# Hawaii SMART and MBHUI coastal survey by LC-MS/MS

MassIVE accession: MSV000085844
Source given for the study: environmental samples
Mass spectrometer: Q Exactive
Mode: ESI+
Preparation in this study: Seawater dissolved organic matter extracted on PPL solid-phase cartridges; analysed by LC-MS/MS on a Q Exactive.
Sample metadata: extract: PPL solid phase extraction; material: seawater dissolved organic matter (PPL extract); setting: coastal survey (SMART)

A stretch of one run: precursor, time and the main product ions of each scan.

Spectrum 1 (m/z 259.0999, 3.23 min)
**Dominant, above 33% of base peak** 197.0810; 99.0445; 81.0341
**Minor, below 8%** 201.0734

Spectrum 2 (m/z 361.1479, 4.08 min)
**Dominant, above 33% of base peak** 361.1458; 215.1255
**Intermediate, 8-33%** 343.1302; 303.1414
**Minor, below 8%** 329.1142; 326.1333; 315.1353; 308.1204; 280.1272; 275.1111; 175.0761; 173.0962; 159.0805; 151.0757; 147.0806; 135.0808; 125.0602; 123.0808; 119.0861; 109.0654; 97.0652; 93.0704

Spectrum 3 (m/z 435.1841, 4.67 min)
**Dominant, above 33% of base peak** 377.1783
**Minor, below 8%** 417.1600; 417.1122; 389.1645; 371.1519; 363.1988; 356.2245; 353.1398; 305.1572; 237.1281; 157.1016; 150.0913; 139.0755; 137.0599; 123.0807; 121.0654; 120.0815; 119.0860; 109.0656; 95.0498; 93.0704; 81.0707

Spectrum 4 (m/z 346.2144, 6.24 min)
**Dominant, above 33% of base peak** 346.2140
**Intermediate, 8-33%** 310.2378; 292.2272
**Minor, below 8%** 328.2006; 328.1561; 311.1484; 305.1361; 300.1620; 293.1379; 278.2111; 265.1443; 228.1593; 214.1368; 210.1492; 178.1598; 124.1124; 123.0807; 109.1016; 107.0860; 95.0862; 95.0495; 81.0705

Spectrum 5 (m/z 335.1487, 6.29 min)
**Dominant, above 33% of base peak** 335.1471; 317.1385
**Intermediate, 8-33%** 317.1750; 299.1649; 299.1281; 289.1442; 275.1280; 271.1693; 271.1333; 257.1166; 243.1375; 229.1223; 189.0912; 187.0755; 175.0751; 161.0598; 157.1012; 151.0753; 137.0599; 125.0000; 107.0858; 87.0447

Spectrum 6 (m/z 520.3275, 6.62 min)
**Dominant, above 33% of base peak** 520.3338; 126.0916; 98.0970
**Intermediate, 8-33%** 502.3135; 484.3113; 110.0968; 108.0812; 91.0548
**Minor, below 8%** 446.3282; 428.3142; 392.2795; 161.0965; 135.0805; 124.1124; 119.0857; 109.0650; 107.0496; 97.0653; 95.0860; 93.0703; 81.0706; 79.0547

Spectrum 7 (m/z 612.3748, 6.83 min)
**Dominant, above 33% of base peak** 612.3752; 104.1075
**Intermediate, 8-33%** 132.1021
**Minor, below 8%** 594.3647; 86.0970

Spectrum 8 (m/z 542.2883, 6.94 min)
**Dominant, above 33% of base peak** 542.2859; 506.3117; 110.0996
**Intermediate, 8-33%** 488.3007
**Minor, below 8%** 506.2025; 470.2919; 180.1419; 98.0995; 93.0729; 91.0570

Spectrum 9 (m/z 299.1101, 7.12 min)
**Dominant, above 33% of base peak** 299.1077
**Intermediate, 8-33%** 281.1535; 281.1193; 263.1631; 253.1223; 245.1539; 235.1691; 175.1117; 161.0958; 157.1010; 133.1012; 123.0807; 121.1014; 121.0652; 119.0859; 109.1015; 109.0653; 107.0861; 105.0702; 95.0861; 93.0704; 81.0707

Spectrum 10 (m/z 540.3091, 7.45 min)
**Dominant, above 33% of base peak** 540.3116; 146.0732
**Intermediate, 8-33%** 522.3027; 110.0969
**Minor, below 8%** 504.3442; 486.3311; 466.3127; 109.0651; 93.0705; 81.0706

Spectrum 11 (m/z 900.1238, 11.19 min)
**Dominant, above 33% of base peak** 415.0370; 344.9766; 167.0555; 149.0450; 91.0579
**Intermediate, 8-33%** 742.9759; 668.9578; 608.9890; 534.9704; 475.0033; 460.9512; 418.9950; 359.0286; 299.0618; 285.0093; 239.0952; 225.0430; 223.0637; 221.0845; 114.0736
**Minor, below 8%** 654.9031; 491.0356

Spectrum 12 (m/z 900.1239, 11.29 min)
**Dominant, above 33% of base peak** 344.9770; 167.0556; 149.0450; 91.0580
**Intermediate, 8-33%** 742.9736; 668.9550; 654.9048; 608.9910; 534.9698; 460.9513; 418.9954; 415.0366; 359.0284; 299.0622; 285.0098; 239.0950; 225.0432; 114.0738
**Minor, below 8%** 491.0363; 475.0045; 223.0635; 221.0844

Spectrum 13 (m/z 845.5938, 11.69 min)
**Dominant, above 33% of base peak** 845.5942; 567.2971
**Intermediate, 8-33%** 566.2892; 494.2670; 493.2601; 479.2448; 421.2389
**Minor, below 8%** 507.2787; 476.2590; 449.2686; 435.2561; 407.2238

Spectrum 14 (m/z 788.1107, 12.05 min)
**Dominant, above 33% of base peak** 509.2908; 167.0555; 149.0450; 91.0580
**Intermediate, 8-33%** 613.9522; 595.9380; 510.2944; 479.9625; 461.9520; 460.9530; 345.9775; 344.9769; 300.0630; 299.0618; 240.0953; 239.0950; 225.0434; 221.0842; 184.0735; 168.0553; 150.0450; 114.0737

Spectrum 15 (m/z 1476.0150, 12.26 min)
**Dominant, above 33% of base peak** 814.5722; 813.5671; 536.2737; 535.2698
**Intermediate, 8-33%** 534.2641; 507.2746
**Minor, below 8%** 1378.9519; 850.6851; 511.2433; 508.2797; 479.5059; 462.2374; 461.2316; 447.2163; 435.2509; 117.9824

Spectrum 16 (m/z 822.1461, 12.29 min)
**Dominant, above 33% of base peak** 418.9953; 344.9763; 299.0616; 239.0949; 167.0555; 149.0450; 91.0579
**Intermediate, 8-33%** 608.9886; 594.9370; 549.0227; 489.0560; 478.9615; 460.9510; 415.0367; 359.0284; 225.0429; 221.0843; 114.0736
**Minor, below 8%** 612.9471; 534.9709; 355.0707; 285.0093

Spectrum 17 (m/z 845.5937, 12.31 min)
**Dominant, above 33% of base peak** 845.5940; 567.2969
**Intermediate, 8-33%** 566.2902; 494.2670; 493.2603; 479.2433; 421.2383
**Minor, below 8%** 507.2784; 476.2577; 449.2713; 435.2551; 422.2489; 407.2238

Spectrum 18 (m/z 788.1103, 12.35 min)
**Dominant, above 33% of base peak** 510.2944; 509.2908; 239.0950; 184.0734; 167.0557; 149.0451; 91.0580
**Intermediate, 8-33%** 701.5682; 595.9376; 461.9522; 460.9535; 421.2385; 345.9763; 344.9764; 300.0618; 299.0626; 240.0959; 225.0430; 221.0844; 168.0569; 150.0446; 114.0735

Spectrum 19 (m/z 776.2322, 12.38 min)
**Dominant, above 33% of base peak** 359.0283; 355.0700; 299.0617; 285.0096; 91.0579
**Intermediate, 8-33%** 429.0888; 373.0804; 371.1012; 281.0509; 268.9783; 225.0429; 223.0637; 167.0555; 149.0449
**Minor, below 8%** 344.9762; 341.0177; 303.0202; 297.0824; 283.0304; 239.0949; 227.0223; 114.0737

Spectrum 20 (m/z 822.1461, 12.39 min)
**Dominant, above 33% of base peak** 418.9954; 344.9766; 299.0618; 239.0951; 167.0555; 149.0450; 91.0580
**Intermediate, 8-33%** 608.9907; 594.9368; 549.0218; 489.0555; 478.9612; 460.9518; 415.0370; 359.0284; 355.0703; 225.0430; 221.0845; 114.0738
**Minor, below 8%** 612.9467; 534.9717; 285.0097

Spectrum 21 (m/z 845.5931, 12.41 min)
**Dominant, above 33% of base peak** 845.5939; 567.2969
**Intermediate, 8-33%** 566.2900; 494.2677; 479.2437; 421.2389
**Minor, below 8%** 507.2773; 493.2600; 465.2285; 449.2714; 435.2576; 422.2470; 407.2252; 91.0582

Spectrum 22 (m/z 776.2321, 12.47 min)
**Dominant, above 33% of base peak** 359.0284; 355.0699; 299.0617; 285.0096; 223.0636; 91.0579
**Intermediate, 8-33%** 429.0887; 373.0803; 371.1013; 303.0199; 281.0509; 268.9783; 225.0429; 167.0555; 149.0449; 114.0737
**Minor, below 8%** 344.9763; 342.9969; 341.0182; 297.0824; 283.0305; 227.0222

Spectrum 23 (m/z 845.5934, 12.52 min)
**Dominant, above 33% of base peak** 845.5926; 567.2972
**Intermediate, 8-33%** 566.2907; 494.2686; 493.2614; 421.2382
**Minor, below 8%** 507.2752; 479.2464; 449.2710

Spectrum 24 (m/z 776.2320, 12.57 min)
**Dominant, above 33% of base peak** 359.0286; 355.0702; 299.0619; 285.0097; 91.0579
**Intermediate, 8-33%** 429.0894; 373.0797; 371.1018; 303.0206; 297.0829; 281.0512; 268.9786; 225.0429; 223.0637; 167.0556; 149.0448
**Minor, below 8%** 445.0832; 341.0192; 283.0299; 239.0951; 227.0224; 114.0738

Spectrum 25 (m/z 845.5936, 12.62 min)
**Dominant, above 33% of base peak** 845.5944; 567.2974
**Intermediate, 8-33%** 566.2896; 494.2678; 493.2595; 479.2435; 421.2384
**Minor, below 8%** 507.2781; 449.2692; 422.2501; 407.2249; 91.0578

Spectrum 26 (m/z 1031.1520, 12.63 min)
**Dominant, above 33% of base peak** 299.0621; 239.0948; 167.0557; 149.0449; 91.0580
**Intermediate, 8-33%** 669.9526; 535.9695; 534.9694; 460.9513; 419.9951; 418.9956; 415.0363; 345.9749; 344.9758; 300.0635; 240.0960; 227.0219; 225.0434; 221.0843; 168.0566; 150.0452; 114.0737

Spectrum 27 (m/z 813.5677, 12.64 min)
**Dominant, above 33% of base peak** 537.2770; 536.2731; 535.2686
**Intermediate, 8-33%** 508.2834; 462.2374
**Minor, below 8%** 728.5872; 534.2634; 509.2834; 507.2762; 463.2413; 461.2359; 449.2232; 448.2202; 447.2177; 437.2617; 436.2589; 435.2552

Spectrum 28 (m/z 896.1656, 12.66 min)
**Dominant, above 33% of base peak** 418.9954; 415.0369; 344.9767; 239.0951; 167.0555; 149.0450; 91.0579
**Intermediate, 8-33%** 534.9707; 489.0556; 475.0035; 460.9518; 400.9846; 359.0285; 355.0699; 299.0618; 285.0098; 225.0430; 221.0845; 114.0737
**Minor, below 8%** 552.9816; 402.9638; 357.0490

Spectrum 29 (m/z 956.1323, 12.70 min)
**Dominant, above 33% of base peak** 418.9954; 344.9766; 167.0555; 149.0450; 91.0580
**Intermediate, 8-33%** 594.9373; 534.9705; 491.0368; 489.0551; 475.0044; 460.9512; 415.0369; 400.9833; 299.0620; 239.0951; 225.0431; 221.0841; 114.0737
**Minor, below 8%** 478.9630; 402.9624; 359.0288; 285.0103

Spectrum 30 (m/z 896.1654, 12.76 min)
**Dominant, above 33% of base peak** 418.9954; 415.0369; 344.9766; 299.0617; 239.0950; 167.0555; 149.0450; 91.0579
**Intermediate, 8-33%** 534.9703; 489.0556; 475.0036; 460.9512; 400.9846; 359.0286; 355.0702; 285.0098; 225.0430; 221.0845; 114.0738
**Minor, below 8%** 623.0410; 594.9374; 552.9824

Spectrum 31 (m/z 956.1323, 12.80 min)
**Dominant, above 33% of base peak** 418.9953; 344.9764; 167.0555; 149.0449; 91.0579
**Intermediate, 8-33%** 612.9458; 534.9702; 489.0563; 460.9518; 415.0375; 400.9847; 359.0282; 299.0617; 239.0948; 225.0429; 221.0847; 114.0738
**Minor, below 8%** 683.0103; 594.9380; 475.0027; 402.9632; 285.0089

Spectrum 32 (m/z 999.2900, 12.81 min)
**Dominant, above 33% of base peak** 360.0290; 359.0288; 356.0706; 355.0703; 300.0624; 299.0619; 285.0096; 91.0580
**Intermediate, 8-33%** 430.0901; 429.0896; 373.0800; 371.1008; 303.0204; 286.0099; 281.0507; 268.9786; 239.0948; 225.0429; 223.0634; 167.0555; 149.0451; 114.0739

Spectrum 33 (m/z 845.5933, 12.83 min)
**Dominant, above 33% of base peak** 845.5938; 567.2970
**Intermediate, 8-33%** 566.2903; 494.2678; 493.2591; 421.2393
**Minor, below 8%** 507.2767; 479.2446; 476.2556; 449.2730; 407.2234

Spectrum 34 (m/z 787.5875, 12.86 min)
**Dominant, above 33% of base peak** 787.5887; 509.2914; 184.0735
**Intermediate, 8-33%** 508.2838; 435.2538; 421.2383; 91.0580
**Minor, below 8%** 700.5560; 436.2633; 407.2225; 299.0627; 239.0951; 187.0363; 185.0776; 167.0557; 149.0452; 86.0971

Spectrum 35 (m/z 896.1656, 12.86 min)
**Dominant, above 33% of base peak** 418.9954; 344.9766; 239.0951; 167.0556; 149.0450; 91.0579
**Intermediate, 8-33%** 534.9702; 489.0556; 475.0046; 460.9518; 415.0370; 400.9845; 359.0286; 299.0619; 285.0095; 225.0430; 221.0845; 114.0737
**Minor, below 8%** 623.0416; 594.9373; 402.9639; 355.0697

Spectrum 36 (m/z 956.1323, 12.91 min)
**Dominant, above 33% of base peak** 418.9954; 344.9765; 167.0555; 149.0450; 91.0579
**Intermediate, 8-33%** 594.9367; 534.9697; 489.0552; 460.9514; 415.0373; 359.0283; 299.0617; 239.0949; 225.0431; 221.0843; 114.0737
**Minor, below 8%** 728.9248; 683.0100; 612.9470; 478.9641; 400.9841; 285.0096

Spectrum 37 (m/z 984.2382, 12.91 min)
**Dominant, above 33% of base peak** 418.9955; 359.0286; 355.0702; 299.0619; 285.0096; 167.0555; 149.0450; 91.0580
**Intermediate, 8-33%** 563.0744; 489.0556; 475.0038; 460.9517; 429.0893; 415.0369; 371.1021; 344.9763; 281.0513; 239.0952; 225.0431; 223.0638; 221.0843; 114.0737

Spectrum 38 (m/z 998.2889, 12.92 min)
**Dominant, above 33% of base peak** 359.0286; 355.0701; 299.0619; 285.0098; 91.0580
**Intermediate, 8-33%** 429.0892; 373.0804; 371.1013; 341.0178; 303.0203; 281.0512; 268.9783; 239.0952; 225.0430; 223.0638; 167.0555; 149.0451; 114.0738
**Minor, below 8%** 344.9769; 342.9975; 283.0305; 227.0226

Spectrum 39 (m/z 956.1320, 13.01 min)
**Dominant, above 33% of base peak** 418.9956; 344.9765; 167.0555; 149.0450; 91.0580
**Intermediate, 8-33%** 594.9375; 534.9706; 460.9517; 415.0371; 359.0285; 299.0619; 239.0950; 225.0431; 221.0844; 114.0737
**Minor, below 8%** 612.9448; 552.9818; 489.0557; 478.9632; 475.0034; 400.9857; 285.0095

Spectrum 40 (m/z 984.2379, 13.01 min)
**Dominant, above 33% of base peak** 418.9955; 359.0287; 355.0701; 299.0619; 285.0098; 167.0555; 149.0450; 91.0580
**Intermediate, 8-33%** 563.0745; 489.0558; 475.0038; 429.0886; 415.0369; 371.1012; 344.9764; 281.0509; 268.9783; 239.0950; 225.0431; 223.0637; 221.0847; 114.0737

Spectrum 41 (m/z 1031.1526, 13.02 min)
**Dominant, above 33% of base peak** 419.9956; 418.9957; 299.0620; 167.0556; 149.0449; 91.0580
**Intermediate, 8-33%** 535.9687; 490.0585; 489.0564; 475.0044; 415.0374; 400.9844; 355.0705; 345.9771; 344.9756; 300.0636; 285.0107; 240.0962; 239.0943; 225.0422; 221.0849; 114.0740

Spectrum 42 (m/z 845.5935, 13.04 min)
**Dominant, above 33% of base peak** 845.5932; 567.2974
**Intermediate, 8-33%** 566.2889; 494.2670; 493.2604; 421.2388
**Minor, below 8%** 538.2557; 507.2777; 479.2444; 476.2613; 465.2254; 449.2699; 435.2555; 300.2173; 112.0761

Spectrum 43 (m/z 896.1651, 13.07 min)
**Dominant, above 33% of base peak** 418.9953; 344.9769; 299.0621; 239.0949; 167.0555; 149.0449; 91.0580
**Intermediate, 8-33%** 623.0410; 594.9348; 552.9816; 534.9708; 489.0544; 460.9533; 415.0372; 402.9663; 400.9860; 359.0284; 355.0703; 285.0100; 225.0430; 221.0849; 114.0737
